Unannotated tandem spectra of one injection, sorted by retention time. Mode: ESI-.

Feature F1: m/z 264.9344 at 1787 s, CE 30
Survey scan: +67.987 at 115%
61.988 16
68.996 18
69.988 9
112.987 100
129.977 4
130.993 3
177.068 4
178.830 2
194.989 5
224.998 3
244.984 4
245.005 4

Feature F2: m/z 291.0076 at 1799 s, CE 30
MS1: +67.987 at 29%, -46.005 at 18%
57.992 5
87.009 33
88.879 5
89.886 5
112.987 31
148.010 5
154.997 12
157.917 5
166.993 9
186.999 100
207.006 49
210.983 9
227.837 5
230.989 6
250.995 8
270.980 5

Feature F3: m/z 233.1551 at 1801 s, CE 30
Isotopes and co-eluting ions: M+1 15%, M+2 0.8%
83.051 2
233.155 100

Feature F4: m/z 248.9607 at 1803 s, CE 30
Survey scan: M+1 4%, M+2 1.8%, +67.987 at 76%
112.987 100

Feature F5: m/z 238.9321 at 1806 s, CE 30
57.034 4
59.014 7
102.958 100
111.046 2
112.987 12
115.001 2
127.078 2
135.007 2
135.082 3
151.113 2
154.064 4
155.014 4
170.988 4
175.000 2
175.020 2
195.103 2
195.140 38
198.983 3
219.006 2
223.029 12

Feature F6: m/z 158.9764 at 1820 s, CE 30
57.034 6
97.067 21
101.025 4
115.077 5
115.922 100
116.922 4
116.930 3
130.985 3

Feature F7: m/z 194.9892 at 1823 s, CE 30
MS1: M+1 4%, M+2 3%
127.002 3
130.993 100

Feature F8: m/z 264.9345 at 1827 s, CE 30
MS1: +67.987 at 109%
61.988 16
68.996 15
112.987 100
129.977 4
130.994 4
181.009 2
194.989 6
224.998 2
245.004 2

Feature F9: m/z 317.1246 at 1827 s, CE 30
99.046 2
112.987 100

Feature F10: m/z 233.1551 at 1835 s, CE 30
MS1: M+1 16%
83.051 2
233.155 100

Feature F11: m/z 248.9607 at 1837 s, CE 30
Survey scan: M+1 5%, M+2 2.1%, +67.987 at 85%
112.987 100

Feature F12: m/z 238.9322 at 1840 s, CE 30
57.034 3
70.952 2
102.958 100
111.046 2
112.987 7
127.077 3
151.114 3
154.064 7
154.993 2
155.013 2
167.145 2
175.000 2
195.103 2
195.140 25
218.989 2
223.029 9

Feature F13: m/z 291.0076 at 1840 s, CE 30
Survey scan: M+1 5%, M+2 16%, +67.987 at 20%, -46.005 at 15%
61.988 9
87.009 42
112.986 30
113.062 8
121.042 6
154.997 25
166.993 11
186.999 100
207.005 32
238.086 7
291.009 7

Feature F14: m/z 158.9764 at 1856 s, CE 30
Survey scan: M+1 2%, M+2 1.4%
57.034 4
97.067 14
101.025 3
115.077 4
115.922 100
116.922 4
116.930 3

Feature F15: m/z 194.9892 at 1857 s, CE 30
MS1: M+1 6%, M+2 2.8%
130.994 100
194.990 3

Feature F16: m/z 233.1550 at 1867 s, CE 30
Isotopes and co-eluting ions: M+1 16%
83.051 2
116.922 1
233.155 100

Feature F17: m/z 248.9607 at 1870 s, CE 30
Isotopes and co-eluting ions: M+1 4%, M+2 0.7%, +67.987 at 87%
112.987 100

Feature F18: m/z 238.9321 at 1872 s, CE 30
57.034 2
59.014 3
87.009 3
102.958 100
112.987 9
135.007 3
151.114 7
154.065 9
154.993 3
155.013 6
164.896 2
170.988 3
171.067 3
171.103 2
175.020 4
195.103 3
195.140 30
198.983 3
206.943 3
223.029 8

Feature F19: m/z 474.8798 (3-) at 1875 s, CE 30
100.558 73
104.077 64
137.282 75
184.090 84
189.194 74
205.787 75
302.180 82
406.181 78
458.319 81
584.900 82
655.023 74
768.124 100
1068.382 83
1087.210 76
1202.464 83
1209.551 100
1246.557 79
1258.775 79

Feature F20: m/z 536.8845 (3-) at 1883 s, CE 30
111.610 5
112.987 100
120.062 5
129.977 6
152.864 5
180.974 30
200.303 6
214.686 5
248.960 32
338.191 7
492.078 5
507.948 6
883.393 7
1067.745 7
1601.112 8

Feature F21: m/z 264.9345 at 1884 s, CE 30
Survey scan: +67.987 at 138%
61.988 27
68.996 13
96.961 3
112.987 100
129.977 9
130.993 4
161.023 2
194.989 3
244.985 3

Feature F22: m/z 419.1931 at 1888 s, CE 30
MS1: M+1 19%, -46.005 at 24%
61.988 34
78.892 18
78.894 16
87.009 76
97.067 17
99.046 16
102.993 14
112.987 33
113.062 30
129.977 33
146.967 100
172.177 17
218.182 16
247.292 15
258.239 16
265.330 17
275.011 15
294.982 15
299.131 15
355.293 13
414.089 17

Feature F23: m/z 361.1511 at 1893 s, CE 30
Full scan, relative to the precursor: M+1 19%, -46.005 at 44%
52.065 22
68.996 20
85.056 21
87.009 20
99.046 100
112.987 27
139.850 20
157.013 82
178.836 23
204.821 19
270.293 25
295.789 24

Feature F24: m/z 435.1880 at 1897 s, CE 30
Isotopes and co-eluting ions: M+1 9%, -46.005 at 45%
61.988 31
87.009 100
94.926 25
97.067 22
99.046 29
112.987 33
113.062 34
128.016 23
231.932 26
239.846 21
275.301 20

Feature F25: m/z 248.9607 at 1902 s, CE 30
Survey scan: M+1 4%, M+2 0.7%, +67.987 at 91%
112.987 100

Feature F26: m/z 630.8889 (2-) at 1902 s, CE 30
90.564 8
92.382 8
97.262 76
112.987 56
146.478 9
154.975 19
171.346 9
177.517 8
180.974 12
191.931 7
222.962 100
290.948 66
351.355 7
711.211 9
1078.555 12

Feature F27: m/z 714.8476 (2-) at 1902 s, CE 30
102.958 74
103.849 10
112.987 73
121.510 12
150.012 10
170.945 11
174.608 10
180.974 19
214.159 10
222.962 37
238.932 100
248.961 50
257.186 11
290.949 57
306.919 44
324.684 11
376.422 10
389.724 11
1022.722 13
1282.638 14

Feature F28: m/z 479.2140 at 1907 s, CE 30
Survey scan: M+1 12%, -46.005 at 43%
69.091 100
123.980 10
126.860 12
142.003 11
155.037 12
192.190 11
200.926 11
250.106 10
295.000 12
304.039 10
342.922 12
454.970 11

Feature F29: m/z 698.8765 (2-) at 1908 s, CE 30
97.263 34
112.987 66
129.977 9
140.684 5
154.975 4
154.997 5
176.882 5
180.974 18
202.393 4
222.962 86
248.960 29
290.949 100
316.949 5
609.763 5
694.484 5
824.607 4
838.135 6
879.948 5
927.592 5
965.936 5
1301.890 6

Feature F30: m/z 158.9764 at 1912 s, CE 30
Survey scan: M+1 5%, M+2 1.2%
57.034 3
97.067 9
101.025 2
115.078 2
115.922 100
116.922 4
116.930 2
130.985 4

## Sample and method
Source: Homo sapiens
MS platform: Thermo Q Exactive Orbitrap
This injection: extract: methanol/MTBE/water lipid extraction (upper MTBE phase); material: pancreatic cancer cells; strain: MiaPaCa-2; chromatography: Reversed phase; Cadenza CD-C18 HPLC column (3.0 μm) 2.0 mm i.d. x 150 mm length (Imtakt, CD025)
Title: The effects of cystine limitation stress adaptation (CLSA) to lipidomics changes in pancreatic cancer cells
